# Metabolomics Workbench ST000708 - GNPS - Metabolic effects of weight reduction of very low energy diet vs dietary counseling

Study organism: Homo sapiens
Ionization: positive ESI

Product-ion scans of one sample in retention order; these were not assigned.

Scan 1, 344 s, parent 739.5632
faint (0-10%): 737.187	534.534	413.273	146.984. moderate (10-40%): 680.497	556.502. intense (40-100%): 739.569.

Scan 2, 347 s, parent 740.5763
faint (0-10%): 738.230	738.160	723.521	350.349. intense (40-100%): 551.500	88.113.

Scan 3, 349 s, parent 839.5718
moderate (10-40%): 839.570	822.542. intense (40-100%): 579.531.

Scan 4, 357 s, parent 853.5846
moderate (10-40%): 853.587	836.562. intense (40-100%): 579.529.

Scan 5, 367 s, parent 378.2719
faint (0-10%): 369.769	369.291	363.273	361.276	343.228	316.976	308.228	279.103	279.091	264.289	264.282	264.270	264.258	250.125	224.973	184.070	163.951	149.024	136.936	118.920	98.978	95.085. moderate (10-40%): 369.265	257.969	256.965	222.018	162.946. intense (40-100%): 378.273.

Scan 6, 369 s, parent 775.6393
moderate (10-40%): 775.641	184.073. intense (40-100%): 717.586.

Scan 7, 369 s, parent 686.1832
faint (0-10%): 429.082	356.774	297.092	207.029	73.049. moderate (10-40%): 297.082	281.051	267.002	223.064. intense (40-100%): 686.179	371.104	355.072.

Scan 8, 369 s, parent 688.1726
faint (0-10%): 671.155	375.075	372.087	299.080	298.090	281.068	268.997	267.007	266.993	225.066	207.032	73.051. moderate (10-40%): 431.092	373.102	372.099	371.106	357.096	356.071	355.068	283.055	282.044	281.047	223.069. intense (40-100%): 688.178	357.066.

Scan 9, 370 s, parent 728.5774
faint (0-10%): 718.625	718.601	699.030	680.475	534.516	516.514	294.275	264.266. moderate (10-40%): 680.500	556.507	184.073. intense (40-100%): 728.573	717.586.

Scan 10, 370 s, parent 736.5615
faint (0-10%): 734.223	707.529	707.025	704.777	696.464	696.444	670.432	666.453	534.520	516.517	469.805	458.229	440.274	346.019	294.275	264.266. intense (40-100%): 736.559.

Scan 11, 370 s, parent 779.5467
faint (0-10%): 749.552	740.567	740.555	707.540	682.497	558.524	557.484	516.501	184.065. moderate (10-40%): 748.545	741.562	740.594	739.574	737.062	721.607	681.501	680.502	556.513	534.509. intense (40-100%): 779.558.

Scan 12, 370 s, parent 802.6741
faint (0-10%): 800.358	784.573	763.022	761.557	761.524	743.523	742.609	742.576	740.594	739.605	739.582	739.552	731.580	717.595	680.496	658.436	557.497	556.532	198.116	198.091. moderate (10-40%): 86.096. intense (40-100%): 802.673.

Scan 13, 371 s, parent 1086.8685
faint (0-10%): 1066.398	804.496	740.550	739.617	739.530	718.575	717.660	680.501	680.470	556.492. moderate (10-40%): 740.598	184.070. intense (40-100%): 1086.865	739.566	717.587.

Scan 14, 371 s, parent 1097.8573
faint (0-10%): 680.507	680.484	556.499. moderate (10-40%): 740.573. intense (40-100%): 1097.859	739.569.

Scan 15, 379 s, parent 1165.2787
faint (0-10%): 1121.736	1061.455	1061.428	900.428	813.436	773.529	765.543	715.457	543.175. moderate (10-40%): 851.448	580.542. intense (40-100%): 1165.293	764.543	579.540.

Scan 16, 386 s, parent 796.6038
faint (0-10%): 655.158	526.265	327.290. moderate (10-40%): 779.560	198.975. intense (40-100%): 796.604	580.538	579.534.

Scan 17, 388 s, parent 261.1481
faint (0-10%): 243.138	226.112	202.072	200.999	200.975	200.017	184.062	143.067	140.971	100.955	83.001	54.988. moderate (10-40%): 244.152	244.124	220.095	201.106	201.061	160.034	160.001	159.967	159.033	158.996	141.040	141.005	140.957	140.001	99.978. intense (40-100%): 98.976.

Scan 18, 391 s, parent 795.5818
moderate (10-40%): 795.583	778.557. intense (40-100%): 579.533.

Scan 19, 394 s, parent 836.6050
faint (0-10%): 714.198	579.510	563.432	475.404	59.066. moderate (10-40%): 805.695	776.475	579.528	447.210	413.277	102.130. intense (40-100%): 776.448	716.461.

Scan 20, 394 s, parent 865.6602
faint (0-10%): 834.601	780.500	780.466	766.613	764.559	764.524	718.437	716.469	581.526	579.533	534.248	475.389	475.363	102.128	88.124	88.114. moderate (10-40%): 805.471. intense (40-100%): 865.666.

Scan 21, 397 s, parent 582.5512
faint (0-10%): 565.451	59.064. intense (40-100%): 582.543.

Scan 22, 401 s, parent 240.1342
faint (0-10%): 198.152	198.123	180.980	180.972	164.072	157.983	156.068	153.100	139.015	125.105	105.035. moderate (10-40%): 198.087	149.025	85.041. intense (40-100%): 240.133	127.086.

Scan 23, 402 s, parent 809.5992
faint (0-10%): 722.479. moderate (10-40%): 809.598	792.573. intense (40-100%): 579.532.

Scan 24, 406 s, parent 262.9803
faint (0-10%): 222.038	204.939	203.130	203.037	180.979	176.958	162.006	161.065	161.036	142.980	111.002	101.024	98.974. moderate (10-40%): 203.110	203.079	143.055	143.019	142.972	101.950	101.007	82.998. intense (40-100%): 262.980	104.993.

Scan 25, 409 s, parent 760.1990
faint (0-10%): 700.469	447.089	341.016	297.081	281.053	266.999	223.063	207.034. moderate (10-40%): 445.117	429.086. intense (40-100%): 760.198	371.099	355.069.

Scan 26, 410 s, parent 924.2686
faint (0-10%): 921.298	889.257	889.219	873.189	864.476	820.438	651.147	593.149	577.132	519.142	503.105	445.117	415.036	341.018	297.077	295.103	281.051	266.996	250.974	223.061. moderate (10-40%): 429.086	371.097	355.069. intense (40-100%): 924.263.

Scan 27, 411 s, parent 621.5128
faint (0-10%): 413.267	233.242. moderate (10-40%): 604.417	59.062. intense (40-100%): 621.510.

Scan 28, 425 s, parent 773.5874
faint (0-10%): 763.597	601.512	579.532	492.342. moderate (10-40%): 773.584	725.504	184.072. intense (40-100%): 762.595.

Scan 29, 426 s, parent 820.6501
moderate (10-40%): 820.648	184.072. intense (40-100%): 762.595.

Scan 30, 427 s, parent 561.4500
faint (0-10%): 477.392	291.192	291.140	225.107	189.126	179.105	57.080	57.073. moderate (10-40%): 291.159	207.099. intense (40-100%): 561.447.

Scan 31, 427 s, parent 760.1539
moderate (10-40%): 355.068. intense (40-100%): 282.068.

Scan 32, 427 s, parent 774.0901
faint (0-10%): 764.622	726.483	725.539	602.532	602.512	601.517	579.545	514.310	185.074. moderate (10-40%): 726.516	725.498	492.347	184.072. intense (40-100%): 774.086	763.602	762.595.

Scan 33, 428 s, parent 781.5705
faint (0-10%): 741.505	741.479	741.462	654.299	654.267	646.917	646.450	579.553	579.537	511.329	493.352	492.292	492.254	433.269	357.180	86.097. moderate (10-40%): 492.342. intense (40-100%): 781.574.

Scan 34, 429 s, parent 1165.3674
faint (0-10%): 785.588	784.530	725.522. intense (40-100%): 1165.372	784.582.

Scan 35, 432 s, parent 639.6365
faint (0-10%): 552.542	552.500	516.503	282.277	264.267	252.271. moderate (10-40%): 534.523. intense (40-100%): 639.636	88.113.

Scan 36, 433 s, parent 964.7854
faint (0-10%): 579.532. moderate (10-40%): 413.263. intense (40-100%): 964.787	574.513.

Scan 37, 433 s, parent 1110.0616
faint (0-10%): 1106.548	742.553	742.524	557.544. intense (40-100%): 1110.057	558.538.

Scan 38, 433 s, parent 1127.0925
intense (40-100%): 575.517	574.514.

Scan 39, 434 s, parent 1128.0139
faint (0-10%): 1124.468. intense (40-100%): 576.521	575.517	574.512.

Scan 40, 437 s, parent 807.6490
faint (0-10%): 580.525. intense (40-100%): 807.654	720.548	579.534.

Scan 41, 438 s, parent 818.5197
faint (0-10%): 488.244	445.203. moderate (10-40%): 818.520	715.454. intense (40-100%): 758.495.

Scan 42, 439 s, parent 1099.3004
faint (0-10%): 1068.383	1039.466	1039.428	1038.679	1038.440	1038.406	1037.426	1011.395	764.520	742.537	742.512	725.504	720.572	720.549	715.436	579.567. moderate (10-40%): 1039.367	1039.318. intense (40-100%): 1099.296	579.530.

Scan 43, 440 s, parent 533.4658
faint (0-10%): 161.026	144.019	115.021	55.021. moderate (10-40%): 330.218	329.213	143.016. intense (40-100%): 516.413.

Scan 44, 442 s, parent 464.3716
faint (0-10%): 429.339	207.036	147.065	88.118	73.049. moderate (10-40%): 431.084	343.023	343.012. intense (40-100%): 464.367	447.116	74.097.

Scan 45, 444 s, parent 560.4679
moderate (10-40%): 525.486	314.277. intense (40-100%): 560.467.

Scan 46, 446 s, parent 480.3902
faint (0-10%): 445.356	419.980	392.270	373.114	121.103	102.134	90.113. moderate (10-40%): 89.116. intense (40-100%): 480.396	88.114.

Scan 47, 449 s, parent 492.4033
faint (0-10%): 419.238	391.277	307.110	251.049	149.023	101.113	100.112	60.084. moderate (10-40%): 475.293	363.173. intense (40-100%): 492.402	102.129.

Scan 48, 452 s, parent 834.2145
faint (0-10%): 774.500	774.474	774.414	773.939	772.503	738.883	738.446	715.435	521.120	503.155	447.110	447.086	441.831	429.086	357.072	341.017	297.083	281.053	266.998	265.020	223.062	207.033. moderate (10-40%): 445.115	371.099	355.069. intense (40-100%): 834.216.

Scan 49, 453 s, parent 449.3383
faint (0-10%): 389.037	350.339. intense (40-100%): 449.340	59.063.

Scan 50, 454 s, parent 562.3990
faint (0-10%): 517.497	291.158	246.160	208.107	87.908. moderate (10-40%): 477.274	207.097	88.112. intense (40-100%): 562.392	517.463.

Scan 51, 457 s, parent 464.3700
faint (0-10%): 447.374	447.351	447.289	430.106	405.208	391.311	391.286	381.215	342.029	341.007	326.985	280.138	223.066	209.040	208.033	207.036	157.101	149.061	149.024	147.061	88.113	71.088. moderate (10-40%): 431.090	429.089. intense (40-100%): 464.371	447.120	343.016	74.099.
